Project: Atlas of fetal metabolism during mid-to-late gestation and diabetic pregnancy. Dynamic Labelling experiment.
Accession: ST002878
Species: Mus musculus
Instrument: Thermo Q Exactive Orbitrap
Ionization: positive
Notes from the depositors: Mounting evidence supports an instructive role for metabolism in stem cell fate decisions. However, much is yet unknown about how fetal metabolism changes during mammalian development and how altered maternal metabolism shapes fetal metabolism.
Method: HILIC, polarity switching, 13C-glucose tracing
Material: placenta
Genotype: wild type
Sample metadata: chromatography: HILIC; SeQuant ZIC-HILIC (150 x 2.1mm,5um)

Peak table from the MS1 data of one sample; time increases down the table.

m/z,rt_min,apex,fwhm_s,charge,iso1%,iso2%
132.1019,5.89,8.2e4,10,-,-,-
152.0704,5.89,7.8e4,16,-,-,-
276.1433,5.89,6.0e4,13,-,-,-
156.0418,5.89,5.3e4,13,-,-,-
136.0214,5.89,4.5e4,56,-,-,-
141.1132,5.89,2.6e4,53,-,-,-
344.0896,5.89,1.2e4,13,-,-,-
89.0601,5.89,1.2e4,50,-,-,-
78.9561,6.10,6.3e4,19,-,-,-
90.0917,6.30,5.9e4,1154,-,-,-
87.0445,6.45,8.5e4,13,-,-,-
192.1224,6.45,8.1e4,13,-,-,-
144.9820,6.45,4.7e4,38,-,-,-
221.0417,6.45,4.3e4,16,-,-,-
148.0966,6.45,3.2e4,13,-,-,-
128.9534,6.50,4.4e4,9,-,-,-
170.0573,6.50,3.8e4,19,-,-,-
178.0585,6.50,3.6e4,12,-,-,-
111.0685,6.50,2.6e4,16,-,-,-
146.0808,6.50,2.0e4,12,-,-,-
113.1090,6.50,1.6e4,12,-,-,-
666.1303,6.56,5.9e4,12,-,-,-
205.0855,6.56,4.0e4,72,-,-,-
192.0497,6.56,3.1e4,16,-,-,-
160.0967,6.56,2.9e4,16,-,-,-
83.0608,6.56,2.9e4,81,-,-,-
109.1014,6.56,2.8e4,38,-,-,-
112.1163,6.56,2.7e4,28,-,-,-
231.9879,6.56,2.4e4,16,-,-,-
200.8934,6.56,2.4e4,31,-,-,-
141.1132,6.56,1.9e4,31,-,-,-
146.9802,6.56,1.8e4,31,-,-,-
194.1172,6.56,1.8e4,35,-,-,-
146.9253,6.56,1.8e4,28,-,-,-
118.0652,6.56,1.7e4,35,-,-,-
130.0862,6.56,1.4e4,31,-,-,-
124.0870,6.56,1.1e4,13,-,-,-
265.0719,6.56,1.0e4,16,-,-,-
123.0804,6.56,1.0e4,28,-,-,-
349.1165,6.56,9.9e3,19,-,-,-
111.0806,6.56,8.6e3,16,-,-,-
95.0859,6.60,5.8e4,226,-,-,-
236.9767,6.60,4.9e4,13,-,-,-
249.0366,6.60,3.7e4,19,-,-,-
282.8389,6.60,3.7e4,98,-,-,-
111.0555,6.60,2.8e4,31,-,-,-
190.0495,6.60,2.2e4,31,-,-,-
84.9117,6.60,1.5e4,19,-,-,-
172.1523,6.60,1.5e4,35,-,-,-
204.0863,6.60,1.2e4,25,-,-,-
132.1017,6.66,4.1e4,19,-,-,-
172.1330,6.66,3.3e4,37,-,-,-
174.1122,6.66,2.3e4,16,-,-,-
241.1540,6.66,2.2e4,35,-,-,-
144.0653,6.66,2.1e4,16,-,-,-
190.1070,6.66,1.6e4,31,-,-,-
142.0860,6.66,1.3e4,28,-,-,-
117.0659,6.66,1.1e4,31,-,-,-
445.9627,6.71,6.2e4,13,-,-,-
426.0464,6.71,3.6e4,13,-,-,-
272.9767,6.71,3.1e4,13,-,-,-
223.0808,6.71,2.2e4,19,-,-,-
463.9345,6.71,2.1e4,13,-,-,-
116.1070,6.71,2.0e4,35,-,-,-
277.0943,6.71,1.3e4,31,-,-,-
332.1611,6.71,1.1e4,19,-,-,-
112.1067,6.71,1.0e4,16,-,-,-
109.0762,6.71,9.2e3,16,-,-,-
115.0948,6.71,8.5e3,31,-,-,-
260.1713,6.71,7.5e3,12,-,-,-
171.0164,6.76,4.1e4,13,-,-,-
246.9280,6.76,4.0e4,13,-,-,-
116.0344,6.76,3.8e4,13,-,-,-
249.0533,6.76,3.3e4,13,-,-,-
192.9983,6.76,3.2e4,13,-,-,-
103.0779,6.76,2.7e4,16,-,-,-
210.9703,6.76,2.6e4,13,-,-,-
198.9224,6.76,2.3e4,35,-,-,-
85.0288,6.76,1.4e4,19,-,-,-
94.9330,6.76,1.1e4,28,-,-,-
97.0274,6.76,1.1e4,22,-,-,-
351.0982,6.76,9.6e3,25,-,-,-
140.9173,6.76,9.3e3,25,-,-,-
164.8973,6.76,9.0e3,25,-,-,-
207.0138,6.82,8.5e4,19,-,-,-
740.0260,6.82,7.7e4,16,1,34,-
169.0581,6.82,7.4e4,19,-,-,-
85.0482,6.82,6.3e4,34,-,-,-
114.0550,6.82,6.1e4,19,-,-,-
261.1438,6.82,5.8e4,13,-,-,-
167.0214,6.82,5.3e4,19,-,-,-
224.9857,6.82,4.9e4,19,-,-,-
244.9697,6.82,4.8e4,22,-,-,-
686.0963,6.82,4.6e4,25,-,-,-
421.1721,6.82,4.2e4,115,-,-,-
131.0471,6.82,3.7e4,22,-,-,-
212.1053,6.82,3.6e4,22,-,-,-
147.0807,6.82,3.5e4,25,-,-,-
102.0746,6.82,3.0e4,16,-,-,-
434.0743,6.82,2.8e4,13,-,-,-
224.9945,6.82,1.9e4,13,-,-,-
151.0475,6.82,1.9e4,16,-,-,-
338.1815,6.82,1.8e4,13,-,-,-
253.0511,6.82,1.5e4,28,-,-,-
391.2829,6.82,1.5e4,31,-,-,-
576.6984,6.82,1.3e4,25,-,-,-
168.0056,6.82,1.3e4,16,-,-,-
83.0860,6.82,1.1e4,22,-,-,-
146.1649,6.82,9.9e3,22,-,-,-
81.0175,6.82,9.1e3,22,-,-,-
114.1189,6.82,8.9e3,28,-,-,-
514.6986,6.82,6.8e3,22,-,-,-
113.0711,6.82,6.8e3,31,-,-,-
386.0442,6.87,8.2e4,13,-,-,-
147.0699,6.87,7.1e4,19,-,-,-
542.0666,6.87,7.1e4,16,-,-,-
219.0971,6.87,5.2e4,13,-,-,-
524.0560,6.87,4.7e4,13,-,-,-
428.0355,6.87,4.0e4,16,-,-,-
272.0761,6.87,3.6e4,19,-,-,-
219.0261,6.87,3.3e4,28,-,-,-
219.1335,6.87,3.1e4,19,-,-,-
270.0635,6.87,2.6e4,16,-,-,-
252.1436,6.87,2.5e4,22,-,-,-
501.9745,6.87,2.2e4,13,-,-,-
724.0513,6.87,2.0e4,13,-,-,-
401.2135,6.87,2.0e4,22,-,-,-
461.1374,6.87,1.8e4,19,-,-,-
114.8928,6.87,1.7e4,28,-,-,-
328.1124,6.87,1.5e4,16,-,-,-
214.1183,6.87,1.5e4,13,-,-,-
260.8572,6.87,1.3e4,25,-,-,-
72.0814,6.87,1.0e4,28,-,-,-
80.0500,6.87,6.1e3,22,-,-,-
247.1394,6.92,7.6e4,16,-,-,-
138.9192,6.92,6.4e4,89,-,-,-
92.0168,6.92,6.0e4,15,-,-,-
174.0871,6.92,4.9e4,19,-,-,-
112.8958,6.92,4.7e4,35,-,-,-
113.1092,6.92,9.9e3,19,-,-,-
151.0963,6.92,9.1e3,25,-,-,-
346.0454,6.97,7.5e4,12,-,-,-
276.8308,6.97,5.3e4,50,-,-,-
351.0675,6.97,4.5e4,37,-,-,-
384.0014,6.97,2.6e4,12,-,-,-
414.7422,6.97,2.5e4,50,-,-,-
218.8656,6.97,2.2e4,28,-,-,-
376.7866,6.97,1.9e4,28,-,-,-
232.0400,6.97,1.7e4,35,-,-,-
107.0705,6.97,1.6e4,35,-,-,-
356.7770,6.97,1.6e4,22,-,-,-
473.1179,7.02,7.2e4,15,-,-,-
283.1091,7.02,6.1e4,18,-,-,-
231.1445,7.02,4.8e4,18,-,-,-
71.0715,7.02,2.0e4,18,-,-,-
507.1523,7.07,8.1e4,21,-,-,-
301.9193,7.07,5.1e4,9,-,-,-
86.0515,7.07,5.0e4,25,-,-,-
262.1021,7.07,4.4e4,15,-,-,-
232.9197,7.07,3.6e4,18,-,-,-
940.9840,7.07,2.7e4,34,-,-,-
86.0959,7.07,2.6e4,21,-,-,-
72.0555,7.12,7.1e4,12,-,-,-
180.8712,7.12,7.0e4,62,-,-,-
214.9477,7.12,6.9e4,15,-,-,-
296.0825,7.12,6.7e4,12,-,-,-
136.0477,7.12,6.5e4,12,-,-,-
152.0217,7.12,6.3e4,15,-,-,-
87.0557,7.12,5.8e4,18,-,-,-
98.9834,7.12,4.5e4,18,-,-,-
268.8771,7.12,4.2e4,25,-,-,-
399.8388,7.12,3.4e4,25,-,-,-
940.7850,7.12,3.2e4,28,2,79,-
98.9825,7.12,2.5e4,15,-,-,-
441.1818,7.12,2.0e4,19,-,-,-
372.7508,7.12,1.9e4,34,-,-,-
290.0328,7.17,8.1e4,15,-,-,-
316.7846,7.17,7.3e4,44,-,-,-
87.0790,7.17,7.1e4,15,-,-,-
263.1454,7.17,6.6e4,15,-,-,-
487.1968,7.17,5.7e4,15,-,-,-
284.8890,7.17,5.2e4,18,-,-,-
354.7789,7.17,4.0e4,66,-,-,-
112.1087,7.17,3.8e4,40,-,-,-
206.1294,7.17,3.5e4,25,-,-,-
225.1229,7.17,2.7e4,25,-,-,-
178.8793,7.17,2.6e4,59,-,-,-
78.9562,7.22,8.6e4,69,-,-,-
224.0612,7.22,8.5e4,19,-,-,-
308.0043,7.22,6.2e4,18,-,-,-
370.7527,7.22,5.1e4,40,-,-,-
471.1025,7.22,3.3e4,19,-,-,-
400.0381,7.22,3.2e4,18,-,-,-
940.8824,7.22,2.9e4,19,-,-,-
205.1260,7.22,2.1e4,43,-,-,-
164.9879,7.28,6.0e4,15,-,-,-
234.8392,7.28,4.4e4,56,-,-,-
300.8107,7.28,4.1e4,62,-,-,-
245.1125,7.28,3.8e4,25,-,-,-
173.0917,7.28,3.3e4,16,-,-,-
